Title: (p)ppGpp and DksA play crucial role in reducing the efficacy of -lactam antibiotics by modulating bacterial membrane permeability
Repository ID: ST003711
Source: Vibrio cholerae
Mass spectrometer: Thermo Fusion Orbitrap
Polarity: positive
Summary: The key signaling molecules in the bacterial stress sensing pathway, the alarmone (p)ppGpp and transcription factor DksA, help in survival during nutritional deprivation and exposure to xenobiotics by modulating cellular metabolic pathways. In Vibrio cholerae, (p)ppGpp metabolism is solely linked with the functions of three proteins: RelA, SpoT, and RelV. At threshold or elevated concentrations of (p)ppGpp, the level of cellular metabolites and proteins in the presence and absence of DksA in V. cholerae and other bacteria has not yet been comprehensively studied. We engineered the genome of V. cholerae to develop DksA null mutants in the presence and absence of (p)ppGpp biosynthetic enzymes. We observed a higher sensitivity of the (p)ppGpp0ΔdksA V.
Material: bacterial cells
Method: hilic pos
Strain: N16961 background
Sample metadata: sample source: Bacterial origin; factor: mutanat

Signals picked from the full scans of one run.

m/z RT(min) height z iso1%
164.057 6.18 1.2e4 - -
159.113 6.18 7.7e3 - -
452.134 6.18 6.4e3 - -
204.087 6.21 6.4e4 - -
173.021 6.21 6.2e4 - -
285.119 6.21 5.3e4 - -
315.059 6.21 4.7e4 - -
219.098 6.21 4.5e4 - -
423.982 6.21 4.2e4 - -
248.933 6.21 3.8e4 - -
370.052 6.21 3.3e4 - -
331.045 6.21 3.1e4 - -
336.140 6.21 3.0e4 - -
640.045 6.21 2.8e4 - -
522.072 6.21 2.3e4 - -
288.203 6.21 2.1e4 - -
311.004 6.21 2.0e4 - -
400.955 6.21 1.9e4 - -
184.144 6.21 1.8e4 - -
246.917 6.21 1.7e4 - -
132.066 6.21 1.6e4 - -
408.008 6.21 1.6e4 - -
186.076 6.21 1.4e4 - -
246.109 6.21 1.2e4 - -
290.964 6.21 1.1e4 - -
444.032 6.21 1.0e4 - -
171.113 6.21 9.8e3 - -
558.040 6.21 9.2e3 - -
295.030 6.21 8.8e3 - -
342.070 6.21 8.2e3 - -
138.055 6.21 7.9e3 - -
487.219 6.21 4.9e3 - -
150.113 6.24 5.5e4 - -
340.019 6.24 4.5e4 - -
189.135 6.24 4.5e4 - -
464.081 6.24 3.3e4 - -
306.938 6.24 2.9e4 - -
166.053 6.24 2.0e4 - -
283.069 6.24 1.9e4 - -
231.099 6.24 1.6e4 - -
232.959 6.24 1.5e4 - -
377.130 6.24 1.5e4 - -
213.016 6.24 1.3e4 - -
377.975 6.24 1.3e4 - -
268.982 6.24 9.3e3 - -
231.026 6.24 8.5e3 - -
308.064 6.24 6.5e3 - -
252.181 6.24 5.9e3 - -
114.894 6.24 5.9e3 - -
169.037 6.24 5.3e3 - -
285.085 6.27 6.2e4 - -
302.064 6.27 4.2e4 - -
284.053 6.27 3.6e4 - -
201.123 6.27 2.8e4 - -
349.054 6.27 2.1e4 - -
330.070 6.27 2.1e4 - -
185.032 6.27 2.0e4 - -
583.454 6.27 1.6e4 - -
664.117 6.27 1.5e4 - -
358.931 6.27 1.4e4 - -
87.044 6.27 1.4e4 - -
137.059 6.27 7.7e3 - -
184.097 6.27 7.5e3 - -
70.065 6.27 7.0e3 - -
320.975 6.30 6.1e4 - -
180.087 6.30 5.4e4 - -
559.023 6.30 4.4e4 - -
116.011 6.30 4.2e4 - -
470.370 6.30 4.1e4 - -
596.979 6.30 3.8e4 - -
362.015 6.30 3.5e4 - -
322.125 6.30 2.7e4 - -
374.905 6.30 2.4e4 - -
521.067 6.30 2.1e4 - -
130.098 6.30 1.9e4 - -
581.005 6.30 1.6e4 - -
646.056 6.30 1.5e4 - -
273.037 6.30 1.4e4 - -
634.935 6.30 1.3e4 - -
248.032 6.30 1.3e4 - -
244.129 6.30 1.2e4 - -
399.971 6.30 1.1e4 - -
508.963 6.30 1.1e4 - -
679.065 6.30 1.1e4 - -
345.071 6.30 9.9e3 - -
86.060 6.30 9.5e3 - -
408.090 6.30 8.8e3 - -
412.042 6.30 7.8e3 - -
363.081 6.30 7.7e3 - -
101.071 6.30 7.5e3 - -
247.048 6.30 6.4e3 - -
446.239 6.30 4.4e3 - -
112.051 6.33 3.9e4 - -
175.108 6.33 2.9e4 - -
225.016 6.33 2.9e4 - -
456.908 6.33 2.7e4 - -
402.021 6.33 2.7e4 - -
106.050 6.33 2.5e4 - -
132.102 6.33 2.5e4 - -
418.952 6.33 1.1e4 - -
282.222 6.33 8.6e3 - -
232.901 6.33 8.5e3 - -
346.041 6.33 7.3e3 - -
329.004 6.33 6.9e3 - -
248.053 6.33 6.0e3 - -
442.871 6.33 5.8e3 - -
116.017 6.33 5.7e3 - -
170.096 6.33 4.8e3 - -
156.077 6.36 5.9e4 - -
428.037 6.36 5.6e4 1 14
168.077 6.36 5.3e4 - -
472.882 6.36 4.1e4 - -
556.322 6.36 3.7e4 2 51
517.012 6.36 2.5e4 - -
268.085 6.36 2.4e4 - -
434.926 6.36 2.2e4 - -
243.026 6.36 1.9e4 - -
635.141 6.36 1.7e4 - -
277.265 6.36 1.6e4 - -
608.815 6.36 1.5e4 - -
145.134 6.36 1.3e4 - -
501.038 6.36 1.1e4 - -
554.885 6.36 9.7e3 - -
673.097 6.36 9.1e3 - -
131.082 6.36 8.0e3 - -
474.880 6.36 7.2e3 - -
690.817 6.36 7.2e3 - -
427.378 6.36 6.5e3 - -
404.026 6.36 6.3e3 - -
289.237 6.36 6.0e3 - -
152.057 6.36 5.5e3 - -
159.076 6.38 4.6e4 - -
198.053 6.38 4.1e4 - -
291.975 6.38 3.4e4 - -
689.071 6.38 1.6e4 - -
465.993 6.38 1.5e4 - -
570.859 6.38 1.5e4 - -
351.059 6.38 1.3e4 - -
706.792 6.38 9.4e3 - -
680.671 6.38 9.3e3 - -
592.841 6.38 9.0e3 - -
787.048 6.38 8.4e3 - -
727.027 6.38 6.8e3 - -
113.071 6.38 6.3e3 - -
309.227 6.38 6.3e3 - -
237.979 6.38 6.0e3 - -
372.319 6.38 4.9e3 - -
544.739 6.41 3.0e4 - -
528.765 6.41 2.1e4 - -
408.806 6.41 1.5e4 - -
272.873 6.41 1.4e4 - -
506.783 6.41 1.3e4 - -
392.832 6.41 1.2e4 - -
474.260 6.41 9.7e3 - -
227.079 6.41 9.4e3 - -
435.308 6.41 8.1e3 - -
546.737 6.41 7.9e3 - -
664.698 6.41 7.8e3 - -
568.138 6.41 6.8e3 - -
512.791 6.41 6.1e3 - -
99.117 6.41 5.5e3 - -
218.984 6.41 4.6e3 - -
294.855 6.44 6.2e4 - -
158.922 6.44 5.6e4 - -
230.186 6.44 4.9e4 - -
500.176 6.44 4.4e4 - -
430.788 6.44 3.6e4 - -
446.762 6.44 3.5e4 - -
176.894 6.44 2.7e4 - -
329.086 6.44 2.4e4 - -
312.827 6.44 2.1e4 - -
566.721 6.44 1.6e4 - -
448.760 6.44 1.1e4 - -
296.853 6.44 8.4e3 - -
640.653 6.44 5.8e3 - -
442.965 6.44 5.4e3 - -
172.153 6.44 5.1e3 - -
450.019 6.44 5.0e3 - -
584.693 6.44 4.6e3 - -
391.182 6.47 4.9e4 - -
441.111 6.47 1.8e4 - -
468.744 6.47 1.4e4 - -
582.695 6.47 1.4e4 - -
688.174 6.47 1.3e4 - -
429.138 6.47 1.3e4 - -
414.814 6.47 1.3e4 - -
484.718 6.47 1.2e4 - -
424.715 6.47 1.1e4 - -
361.245 6.47 9.7e3 - -
256.899 6.47 8.1e3 - -
432.786 6.47 7.6e3 - -
550.747 6.47 6.8e3 - -
263.249 6.47 6.5e3 - -
139.123 6.47 6.3e3 - -
110.071 6.47 5.9e3 - -
417.198 6.47 5.9e3 - -
702.653 6.47 5.8e3 - -
520.694 6.47 5.2e3 - -
560.648 6.47 4.6e3 - -
427.095 6.50 3.1e4 - -
